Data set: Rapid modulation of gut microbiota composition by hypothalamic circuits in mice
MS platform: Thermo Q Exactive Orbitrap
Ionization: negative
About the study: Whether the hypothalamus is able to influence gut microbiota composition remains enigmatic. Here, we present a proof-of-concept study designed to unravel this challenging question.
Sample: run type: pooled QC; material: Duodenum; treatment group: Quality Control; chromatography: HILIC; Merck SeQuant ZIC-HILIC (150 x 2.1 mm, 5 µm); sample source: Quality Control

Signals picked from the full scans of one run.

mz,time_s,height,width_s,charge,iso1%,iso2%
137.9191,14,1.3e5,39,-,-,-
91.0138,14,4.9e4,30,-,-,-
192.9296,14,3.1e4,36,-,-,-
112.9549,14,1.9e4,36,-,-,-
742.5383,14,1.8e4,30,-,-,-
130.9585,18,1.3e5,39,-,-,-
221.9031,18,1.3e5,46,-,-,-
140.9872,21,7.9e4,26,-,-,-
132.9930,24,5.9e5,13,-,-,-
90.9808,24,1.1e5,23,-,-,-
70.9461,24,8.9e4,39,-,-,-
179.9037,24,8.8e4,36,-,-,-
164.8403,24,6.5e4,39,-,-,-
152.8847,24,5.5e4,36,-,-,-
172.9423,24,4.4e4,29,-,-,-
203.9372,24,4.1e4,43,-,-,-
154.8819,24,3.1e4,26,-,-,-
114.9929,24,2.4e4,23,-,-,-
152.9969,24,2.3e4,23,-,-,-
62.9925,24,2.0e4,23,-,-,-
121.9453,28,6.0e5,23,-,-,-
66.0097,28,3.2e5,20,-,-,-
183.0052,28,1.1e5,39,-,-,-
128.9609,28,9.6e4,46,-,-,-
104.9550,28,4.6e4,36,-,-,-
89.9705,28,2.4e4,23,-,-,-
235.8645,28,2.4e4,20,-,-,-
356.9417,28,2.0e4,13,-,-,-
102.9578,31,1.4e5,43,-,-,-
92.9287,34,4.4e5,39,-,-,-
94.9259,34,2.7e5,39,-,-,-
91.0274,34,1.4e5,46,-,-,-
108.9032,34,1.4e5,39,-,-,-
177.9068,34,1.2e5,36,-,-,-
110.9003,34,9.6e4,39,-,-,-
90.9836,34,5.6e4,23,-,-,-
178.8440,34,3.2e4,20,-,-,-
155.0110,34,2.8e4,29,-,-,-
212.8854,34,2.2e4,23,-,-,-
180.9245,34,2.2e4,29,-,-,-
109.0169,34,2.0e4,33,-,-,-
91.0072,37,5.1e5,43,-,-,-
208.9349,37,6.3e4,43,-,-,-
137.0004,37,5.8e4,33,-,-,-
146.9730,37,5.2e4,20,-,-,-
223.9004,37,5.0e4,45,-,-,-
107.9951,37,4.9e4,45,-,-,-
122.0261,37,4.3e4,19,-,-,-
165.8378,37,2.4e4,39,-,-,-
119.9871,37,2.0e4,20,-,-,-
106.0421,41,1.1e5,16,-,-,-
84.0096,41,1.0e5,46,-,-,-
140.9873,41,7.5e4,16,-,-,-
123.9356,41,2.3e4,16,-,-,-
169.0152,41,2.2e4,23,-,-,-
121.0419,41,1.9e4,26,-,-,-
132.9930,44,6.6e5,23,-,-,-
182.9982,44,2.6e5,20,-,-,-
183.0052,44,1.1e5,13,-,-,-
183.0009,44,1.1e5,16,-,-,-
212.9799,44,3.1e4,39,-,-,-
142.9828,44,1.8e4,33,-,-,-
66.0097,47,3.3e5,13,-,-,-
565.2847,47,2.9e5,13,-,-,-
405.1955,47,2.0e5,10,-,-,-
423.3481,54,3.5e5,20,-,-,-
361.2022,54,2.4e5,10,-,-,-
347.1867,54,9.4e4,23,-,-,-
279.2329,57,5.8e5,13,-,-,-
389.2006,57,5.4e5,10,-,-,-
82.9724,57,4.6e5,27,-,-,-
375.1850,57,4.1e5,13,-,-,-
375.2756,57,3.9e5,20,-,-,-
393.1924,57,3.3e5,23,-,-,-
391.1788,57,3.3e5,17,-,-,-
377.1983,57,3.3e5,13,-,-,-
363.1817,57,2.4e5,13,-,-,-
327.2183,57,2.3e5,17,-,-,-
325.2386,57,1.9e5,33,-,-,-
435.2770,57,1.6e5,30,-,-,-
407.2110,57,1.4e5,17,-,-,-
379.2136,57,1.1e5,13,-,-,-
389.2698,57,1.1e5,17,-,-,-
349.1660,57,1.0e5,20,-,-,-
365.1976,57,1.0e5,20,-,-,-
329.2698,57,4.5e4,13,-,-,-
349.2413,60,4.1e5,13,-,-,-
158.9921,60,1.2e5,23,-,-,-
79.9567,60,8.1e4,27,-,-,-
79.9550,60,5.6e4,23,-,-,-
194.1041,60,5.2e4,36,-,-,-
150.9990,64,6.1e5,40,-,-,-
135.9722,64,4.7e5,13,-,-,-
96.0100,64,3.4e5,13,-,-,-
510.2526,64,3.0e5,10,-,-,-
135.0326,64,2.4e5,17,-,-,-
166.0156,64,2.0e5,20,-,-,-
129.0207,64,1.1e5,17,-,-,-
323.1283,64,1.1e5,10,-,-,-
91.0115,64,1.1e5,33,-,-,-
122.0009,64,6.3e4,223,-,-,-
331.1222,67,6.6e5,10,-,-,-
313.0994,67,4.2e5,17,1,11,-
235.0258,67,3.3e5,10,-,-,-
84.9912,67,2.1e5,187,-,-,-
278.1068,67,1.3e5,13,-,-,-
153.0317,67,9.6e4,17,-,-,-
175.0033,67,4.1e4,20,-,-,-
141.9249,70,6.4e5,13,-,-,-
138.0209,70,4.5e5,13,-,-,-
315.1273,70,4.3e5,10,-,-,-
121.0056,70,3.2e5,13,-,-,-
185.0828,70,3.0e5,10,-,-,-
257.1759,70,2.6e5,20,-,-,-
61.9864,70,2.2e5,17,-,-,-
132.0501,70,1.5e5,20,-,-,-
137.0004,70,1.0e5,17,-,-,-
280.0607,70,8.5e4,13,-,-,-
156.0063,70,7.5e4,13,-,-,-
187.8616,70,6.8e4,17,-,-,-
140.0114,70,6.8e4,23,-,-,-
69.0094,70,4.5e4,17,-,-,-
148.0450,74,3.7e5,13,-,-,-
281.0987,74,3.5e5,17,-,-,-
383.3530,74,3.0e5,13,-,-,-
140.9874,74,2.7e5,13,-,-,-
381.3373,74,2.6e5,13,-,-,-
233.1550,74,1.6e5,10,-,-,-
126.9303,74,1.6e5,13,-,-,-
109.0420,74,1.5e5,17,-,-,-
118.0172,74,1.4e5,13,-,-,-
129.0318,74,6.3e4,13,-,-,-
169.0881,74,5.3e4,17,-,-,-
107.9951,74,4.2e4,13,-,-,-
112.0166,74,4.2e4,13,-,-,-
271.2275,77,5.0e5,13,-,-,-
201.1139,77,4.3e5,13,-,-,-
134.0008,77,4.1e5,16,-,-,-
227.1293,77,3.1e5,20,-,-,-
329.2330,77,2.6e5,10,-,-,-
355.3219,77,2.3e5,13,-,-,-
191.0105,77,1.5e5,33,-,-,-
79.9566,77,1.3e5,30,-,-,-
63.9925,77,1.2e5,17,-,-,-
96.9603,77,6.6e4,10,-,-,-
449.2546,77,5.1e4,30,-,-,-
122.0261,77,5.0e4,20,-,-,-
143.0360,80,6.6e5,17,-,-,-
127.0413,80,4.2e5,23,-,-,-
377.1579,80,3.7e5,17,-,-,-
137.0255,80,3.3e5,13,-,-,-
106.0422,80,3.3e5,13,-,-,-
115.0413,80,3.0e5,13,-,-,-
159.0672,80,3.0e5,20,-,-,-
185.1190,80,2.6e5,17,-,-,-
199.0984,80,1.7e5,17,-,-,-
387.2390,80,1.7e5,16,-,-,-
369.2285,80,1.3e5,13,-,-,-
133.0154,84,6.8e5,13,-,-,-
287.0356,84,6.0e5,10,-,-,-
293.1788,84,5.5e5,16,-,-,-
91.0014,84,5.0e5,39,-,-,-
389.2548,84,4.8e5,13,-,-,-
283.1549,84,4.4e5,10,-,-,-
161.0830,84,4.4e5,10,-,-,-
134.8959,84,3.9e5,16,-,-,-
100.9346,84,3.7e5,13,-,-,-
214.1090,84,2.6e5,23,-,-,-
197.8085,84,2.5e5,26,-,-,-
71.0139,84,2.3e5,13,-,-,-
94.0053,84,1.8e5,16,-,-,-
136.8928,84,1.5e5,23,-,-,-
365.1974,84,1.1e5,33,-,-,-
135.0212,84,9.7e4,26,-,-,-
169.8351,84,8.9e4,17,-,-,-
144.0677,87,6.8e5,10,-,-,-
216.1245,87,4.0e5,10,-,-,-
161.0466,87,4.0e5,26,-,-,-
188.0936,87,3.9e5,10,-,-,-
156.0676,87,2.8e5,26,-,-,-
165.0313,87,1.3e5,40,-,-,-
179.0392,87,9.7e4,20,-,-,-
194.9894,87,7.1e4,191,-,-,-
244.9855,87,6.0e4,197,-,-,-
349.2418,90,7.0e5,13,-,-,-
277.1226,90,6.2e5,13,-,-,-
230.0132,90,5.8e5,16,-,-,-
142.0520,90,4.5e5,13,-,-,-
138.9718,90,4.4e5,16,-,-,-
583.2950,90,2.9e5,13,-,-,-
116.9084,90,2.8e5,16,-,-,-
263.0591,90,2.7e5,20,-,-,-
91.9905,90,2.7e5,26,-,-,-
93.0100,90,2.5e5,10,-,-,-
403.2350,90,2.2e5,10,-,-,-
443.2564,90,2.1e5,23,-,-,-
183.0052,90,2.0e5,49,-,-,-
80.9630,90,1.9e5,20,-,-,-
118.9054,90,1.6e5,16,-,-,-
163.0412,90,1.6e5,16,-,-,-
